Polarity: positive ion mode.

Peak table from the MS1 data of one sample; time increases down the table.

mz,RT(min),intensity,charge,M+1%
668.339,14.70,7.3e1,-,-
721.366,14.70,4.6e1,-,-
755.497,14.70,3.2e1,-,-
485.279,14.70,2.9e1,-,-
780.251,14.70,2.8e1,-,-
101.071,14.70,2.8e1,-,-
1141.524,14.70,2.5e1,-,-
528.318,14.71,3.9e1,-,-
223.986,14.71,1.8e1,-,-
337.269,14.71,1.7e1,-,-
754.506,14.71,7.5e1,-,-
625.319,14.71,2.7e1,-,-
728.453,14.71,2.5e1,-,-
624.801,14.71,2.0e1,-,-
599.404,14.71,1.8e1,-,-
1023.438,14.72,3.5e1,-,-
633.422,14.72,3.4e1,-,-
520.474,14.72,1.8e1,-,-
547.391,14.73,3.3e1,-,-
384.180,14.73,2.9e1,-,-
115.964,14.73,2.4e1,-,-
271.590,14.73,2.3e1,-,-
617.406,14.74,4.0e1,-,-
508.470,14.74,2.0e1,-,-
988.492,14.75,1.7e1,-,-
269.087,14.75,1.5e1,-,-
271.094,14.76,5.6e1,-,-
639.104,14.76,3.7e1,-,-
616.414,14.76,2.5e1,-,-
566.550,14.76,1.7e1,-,-
618.423,14.76,1.7e1,-,-
243.885,14.76,5.3e1,-,-
641.127,14.77,2.3e1,-,-
968.561,14.77,2.1e1,-,-
182.184,14.77,1.6e1,-,-
540.547,14.78,1.7e1,-,-
608.596,14.79,2.1e1,-,-
141.956,14.79,1.9e1,-,-
338.338,14.79,1.8e1,-,-
145.951,14.80,3.0e1,-,-
